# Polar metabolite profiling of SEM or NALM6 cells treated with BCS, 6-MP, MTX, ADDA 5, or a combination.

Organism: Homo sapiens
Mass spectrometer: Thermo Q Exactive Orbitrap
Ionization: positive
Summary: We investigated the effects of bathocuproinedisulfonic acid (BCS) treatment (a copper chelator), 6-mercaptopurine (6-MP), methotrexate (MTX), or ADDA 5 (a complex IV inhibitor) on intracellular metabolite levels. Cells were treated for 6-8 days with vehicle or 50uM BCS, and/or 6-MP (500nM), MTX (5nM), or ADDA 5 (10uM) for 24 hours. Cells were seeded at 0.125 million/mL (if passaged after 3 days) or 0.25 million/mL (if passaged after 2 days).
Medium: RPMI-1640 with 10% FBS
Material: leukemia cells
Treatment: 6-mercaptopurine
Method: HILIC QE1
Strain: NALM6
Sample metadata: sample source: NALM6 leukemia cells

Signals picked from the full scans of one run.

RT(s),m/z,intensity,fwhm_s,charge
680,124.124,1.4e5,20,-
680,190.118,1.4e5,41,-
680,124.094,1.3e5,30,-
680,206.083,1.1e5,21,-
680,384.076,7.7e4,20,-
680,428.384,6.4e4,124,-
680,178.071,5.9e4,51,-
680,205.086,5.5e4,36,-
680,454.096,4.8e4,13,-
680,507.259,4.7e4,74,-
680,705.938,4.5e4,25,-
680,213.159,4.4e4,49,-
680,680.478,4.2e4,79,-
680,188.175,3.8e4,39,-
681,263.087,2.7e5,11,-
681,176.103,2.5e5,64,-
681,709.933,2.1e5,16,-
681,710.220,1.6e5,33,-
681,245.077,1.4e5,11,-
681,706.081,1.3e5,26,-
681,249.071,1.3e5,13,-
681,618.072,9.2e4,11,-
681,828.590,8.8e4,5,-
681,267.118,8.2e4,20,-
681,319.065,7.3e4,46,-
681,112.095,6.5e4,62,-
681,112.087,6.3e4,77,-
681,313.117,6.3e4,23,-
681,362.070,6.0e4,18,-
681,617.696,5.9e4,16,-
681,276.195,5.3e4,87,-
681,621.192,5.3e4,23,-
681,203.150,5.2e4,21,-
681,365.026,4.8e4,38,-
681,485.219,4.8e4,21,-
681,160.096,4.2e4,41,-
681,261.993,4.1e4,8,-
681,115.039,4.1e4,38,-
681,788.613,3.9e4,15,-
681,663.452,3.7e4,38,-
681,118.122,3.6e4,26,-
684,709.646,7.7e4,10,-
684,258.109,4.0e4,28,-
684,421.334,3.5e4,64,-
686,85.039,5.5e5,7,-
686,72.068,4.5e5,7,-
686,506.958,2.9e5,21,1
686,196.119,2.5e5,20,-
686,111.066,1.9e5,18,-
686,76.039,1.8e5,13,-
686,112.050,1.4e5,59,-
686,136.112,7.2e4,70,-
686,552.001,6.1e4,15,-
686,312.125,4.8e4,47,-
686,122.071,4.4e4,21,-
686,152.081,4.1e4,25,-
686,239.012,3.8e4,23,-
688,547.971,6.1e5,20,1
688,124.082,5.0e5,16,-
688,124.124,1.6e5,11,-
688,320.061,1.5e5,20,-
688,124.051,1.4e5,18,-
688,124.079,1.2e5,15,-
688,124.077,1.0e5,11,-
688,126.087,6.8e4,26,-
688,202.108,6.6e4,31,-
688,124.098,6.3e4,26,-
688,192.076,4.0e4,18,-
689,124.093,2.8e5,11,-
689,524.955,1.3e5,21,-
689,579.921,1.1e5,20,-
689,565.981,5.8e4,23,-
689,227.066,4.2e4,23,-
689,569.952,3.9e4,11,-
691,124.095,1.6e5,29,-
691,486.979,7.5e4,20,-
691,196.006,5.8e4,41,-
691,124.101,4.6e4,15,-
691,528.940,4.4e4,25,-
691,420.318,4.4e4,46,-
691,165.067,4.1e4,23,-
691,122.060,3.8e4,34,-
691,121.076,3.8e4,15,-
693,125.084,8.1e5,18,-
693,114.066,3.2e5,21,-
693,155.092,2.0e5,51,-
693,180.044,1.1e5,29,-
693,85.076,9.1e4,7,-
693,195.135,8.4e4,18,-
693,123.079,5.5e4,49,-
693,141.029,3.5e4,52,-
694,124.097,8.1e4,16,-
694,528.924,5.2e4,16,-
694,179.045,4.5e4,31,-
694,245.040,3.7e4,15,-
696,83.060,5.1e5,54,1
696,506.943,4.5e5,10,1
696,417.969,2.8e5,13,-
696,485.978,2.4e5,21,-
696,613.125,2.0e5,25,1
696,523.971,1.7e5,23,1
696,828.421,1.4e5,28,-
696,405.009,9.5e4,21,-
696,422.035,8.5e4,18,-
696,173.201,7.4e4,111,-
696,538.894,6.5e4,18,-
696,602.019,6.4e4,21,-
696,234.148,5.2e4,95,-
698,124.082,5.7e5,18,-
698,124.083,4.7e5,10,-
698,363.066,4.0e5,11,1
698,310.008,3.3e5,10,-
698,292.981,2.3e5,10,-
698,176.994,2.0e5,13,-
698,124.123,1.3e5,10,-
698,139.017,1.1e5,31,-
698,99.074,1.1e5,15,-
698,314.963,8.6e4,11,-
698,263.123,7.0e4,28,-
698,284.060,6.2e4,44,-
698,297.056,5.5e4,11,-
698,142.122,4.1e4,52,-
698,337.076,3.9e4,20,-
698,97.039,3.6e4,34,-
699,362.082,2.2e5,15,-
699,439.938,8.1e4,18,-
699,621.442,7.1e4,8,-
699,706.223,6.6e4,10,-
699,270.148,5.8e4,41,-
699,712.218,5.5e4,10,-
699,305.141,5.4e4,113,-
699,341.003,5.0e4,21,-
699,343.147,4.2e4,74,-
699,260.185,4.1e4,101,-
699,110.071,4.0e4,29,-
699,495.108,3.9e4,36,-
699,337.030,3.9e4,18,-
699,206.055,3.8e4,34,-
699,133.079,3.5e4,33,-
701,518.256,3.5e5,105,-
701,709.790,2.2e5,25,-
701,828.088,2.1e5,29,-
701,828.255,1.7e5,28,-
701,361.039,1.6e5,20,-
701,710.363,1.6e5,13,-
701,710.506,1.2e5,16,-
701,461.103,1.1e5,16,-
701,383.021,8.5e4,18,-
701,827.753,8.1e4,21,-
701,503.230,7.8e4,26,-
701,606.083,5.6e4,10,-
701,439.223,5.3e4,36,-
701,993.904,5.2e4,16,-
701,831.086,4.8e4,33,-
701,396.076,4.5e4,28,-
701,286.139,4.4e4,51,-
701,437.092,3.6e4,34,-
706,827.921,1.8e5,18,-
706,378.066,9.1e4,20,-
706,712.361,8.7e4,13,-
706,823.593,4.5e4,18,-
706,830.587,4.4e4,23,-
706,993.301,4.0e4,21,-
707,365.031,1.4e5,16,-
707,322.992,1.2e5,18,-
707,828.589,8.3e4,18,-
707,546.987,6.3e4,16,-
707,712.077,5.9e4,8,-
707,712.504,5.2e4,26,-
707,320.001,5.0e4,13,-
709,505.974,6.2e4,13,-
709,181.990,5.0e4,64,-
709,125.093,4.7e4,23,-
709,319.076,3.6e4,20,-
711,136.061,7.3e5,34,-
711,505.958,1.8e5,13,-
711,284.069,1.5e5,11,-
711,153.023,9.4e4,18,-
711,255.043,8.8e4,16,-
711,243.965,7.8e4,15,-
711,124.125,7.7e4,21,-
711,241.027,6.0e4,18,-
711,404.024,5.4e4,23,-
711,227.048,5.2e4,11,-
711,168.011,5.0e4,25,-
711,507.109,4.8e4,13,-
711,381.171,4.4e4,64,-
711,184.006,3.9e4,21,-
711,209.055,3.8e4,44,-
711,345.049,3.7e4,11,-
711,344.060,3.6e4,16,-
711,248.039,3.5e4,7,-
714,125.084,7.2e5,11,-
720,168.033,5.8e4,15,-
722,380.042,3.8e5,18,1
722,306.092,2.0e5,11,1
722,328.075,1.6e5,10,-
722,402.087,1.6e5,10,-
722,407.042,1.6e5,8,-
722,640.044,1.1e5,11,-
722,480.097,1.1e5,10,-
722,263.087,8.6e4,10,-
722,828.756,7.0e4,7,-
722,189.159,6.3e4,25,-
722,360.055,5.4e4,23,-
722,359.057,4.7e4,8,-
722,485.052,4.3e4,7,-
722,621.317,3.6e4,13,-
724,403.061,1.6e5,10,-
724,185.111,8.7e4,144,-
725,176.139,1.5e5,49,-
725,712.218,6.7e4,7,-
725,520.103,6.1e4,11,-
725,286.248,5.9e4,20,-
725,525.280,5.3e4,10,-
725,425.043,5.2e4,11,-
725,176.081,3.9e4,25,-
725,163.111,3.9e4,31,-
727,125.084,5.3e5,8,-
732,424.101,6.1e4,13,-
737,124.083,3.2e5,16,-
737,124.100,1.1e5,13,-
737,124.072,1.1e5,7,-
737,369.249,9.1e4,26,-
737,85.076,7.1e4,8,-
737,334.076,5.8e4,10,-
737,133.097,5.7e4,16,-
737,333.092,4.8e4,18,-
739,125.084,7.7e5,8,-
739,100.063,5.9e5,18,-
739,85.039,3.0e5,7,-
739,155.092,2.1e5,8,-
739,72.068,1.9e5,33,-
739,76.039,1.7e5,7,-
739,111.066,1.5e5,7,-
739,117.066,6.3e4,7,-
739,131.085,5.4e4,11,-
739,162.961,5.2e4,15,-
739,169.060,4.1e4,49,-
739,169.977,4.1e4,21,-
739,129.065,3.9e4,11,-
739,163.097,3.8e4,10,-
739,133.079,3.7e4,13,-
745,99.079,8.5e5,10,-
747,363.055,4.7e5,16,1
747,385.037,3.2e5,16,1
747,408.113,1.9e5,15,1
747,380.082,1.7e5,16,-
747,401.011,9.6e4,16,-
747,345.045,9.5e4,8,-
747,102.127,9.4e4,7,-
747,407.019,4.2e4,15,-
748,386.071,4.6e4,15,-
753,125.084,4.8e5,21,-
753,147.040,7.8e4,13,-
755,136.061,6.0e5,21,-
755,111.091,3.1e5,7,-
755,523.997,2.4e5,18,1
755,347.071,1.5e5,13,-
755,439.043,9.1e4,16,-
755,231.097,7.6e4,10,-
755,508.002,7.1e4,7,-
755,563.976,3.8e4,15,-
755,390.958,3.8e4,16,-
757,230.113,5.3e4,36,-
758,124.082,3.2e5,13,-
758,124.050,1.1e5,30,-
758,124.097,6.7e4,15,-
762,74.096,8.4e5,15,-
762,75.055,2.3e5,18,-
762,161.128,6.0e4,25,-
762,135.101,5.5e4,20,-
762,830.585,5.3e4,15,-
763,381.026,4.0e5,13,1
763,366.066,7.6e4,20,-
763,403.008,7.3e4,13,-
763,371.021,5.9e4,21,-
763,144.102,5.2e4,31,-
763,828.087,5.0e4,21,-
763,169.018,4.8e4,15,-
763,710.362,3.6e4,15,-
765,231.097,5.8e4,7,-
766,125.084,4.9e5,18,-
766,147.076,1.0e5,15,-
766,124.124,9.1e4,18,-
766,84.044,8.9e4,21,-
766,262.050,4.4e4,10,-
766,163.097,3.6e4,12,-
770,83.060,4.1e5,21,-
770,710.219,4.5e4,18,-
773,124.082,2.1e5,18,-
775,124.050,8.4e4,33,-
776,455.080,3.6e4,11,-
786,314.963,3.7e4,36,-
788,124.082,3.0e5,23,-
788,74.060,1.1e5,13,-
788,102.091,4.6e4,12,-
788,712.361,3.6e4,8,-
790,111.091,3.4e5,15,-
790,75.055,3.0e5,10,-
790,113.107,2.9e5,16,-
790,88.076,2.2e5,10,-
790,102.127,1.1e5,20,-
790,120.065,9.6e4,15,-
790,347.071,6.6e4,13,-
793,125.084,6.2e5,15,-
793,85.039,3.5e5,10,-
793,119.085,1.4e5,15,-
793,124.050,1.2e5,10,-
793,123.079,3.6e4,15,-
801,75.055,2.6e5,7,-
808,382.014,5.3e4,16,-
808,407.054,4.6e4,15,-
808,320.061,4.0e4,11,-
808,138.018,3.9e4,10,-
809,665.127,9.3e5,8,1
809,304.065,9.2e5,11,1
809,360.032,7.9e5,15,1
809,139.123,7.2e5,34,-
809,367.134,5.7e5,13,1
809,366.040,3.9e5,15,1
809,276.071,3.8e5,11,1
809,194.044,3.2e5,11,1
809,286.055,2.5e5,11,1
809,212.055,2.5e5,13,-
809,130.086,2.4e5,20,-
809,258.060,1.9e5,11,-
809,246.181,1.9e5,18,-
809,687.109,1.1e5,8,-
809,388.022,1.0e5,18,-
809,714.725,9.1e4,13,-
809,166.049,7.1e4,13,-
809,240.050,6.4e4,11,-
809,385.072,6.1e4,15,-
809,710.076,6.1e4,20,-
809,476.196,5.4e4,10,-
809,714.642,5.3e4,16,-
809,176.034,4.9e4,7,-
809,828.086,4.7e4,15,-
809,137.116,4.7e4,18,-
809,136.100,4.4e4,15,-
809,222.039,4.2e4,11,-
809,536.007,4.2e4,21,-
809,188.128,4.1e4,10,-
809,380.129,3.9e4,16,-
809,123.447,3.8e4,16,-
809,401.050,3.7e4,8,-
811,100.063,8.5e5,11,1
811,125.084,5.6e5,21,-
811,84.055,4.4e4,62,-
812,137.103,8.3e5,15,-
812,124.080,1.8e5,8,-
812,124.096,1.2e5,8,-
812,124.079,1.2e5,10,-
812,338.071,3.5e4,13,-
814,734.981,1.0e5,18,-
814,154.123,7.4e4,16,-
814,363.055,5.4e4,20,-
814,90.094,4.2e4,26,-
816,147.112,7.2e5,18,1
816,101.071,2.6e5,15,-
816,119.085,1.4e5,16,-
816,147.076,1.3e5,13,-
816,456.231,3.5e4,18,-
821,519.259,1.5e5,7,-
822,557.993,5.3e4,28,-
824,124.082,4.2e5,25,-
824,124.079,1.2e5,10,-
824,149.082,8.4e4,25,-
824,72.044,4.1e4,26,-
824,164.034,3.9e4,33,-
826,85.039,3.7e5,8,-
826,72.068,3.2e5,13,-
826,153.077,2.3e5,16,-
826,179.092,2.2e5,16,-
826,76.039,2.1e5,8,-
826,124.094,1.1e5,13,-
826,103.086,4.8e4,38,-
826,119.081,3.7e4,34,-
827,124.050,1.3e5,26,-
827,111.066,1.3e5,11,-
827,124.124,8.4e4,11,-
827,88.021,4.6e4,18,-
827,288.195,4.1e4,36,-
827,100.076,4.0e4,38,-
827,97.991,4.0e4,18,-
829,125.084,7.8e5,20,-
829,114.066,3.2e5,15,-
829,178.108,1.4e5,21,-
829,138.066,1.1e5,25,-
829,195.135,6.3e4,38,-
829,100.039,4.0e4,25,-
831,366.066,7.4e4,20,-
831,121.076,3.7e4,51,-
831,371.021,3.6e4,20,-
832,75.055,8.9e5,11,-
832,102.127,2.7e5,16,-
832,176.139,2.5e5,20,-
832,115.123,1.6e5,16,-
832,98.096,7.1e4,16,-
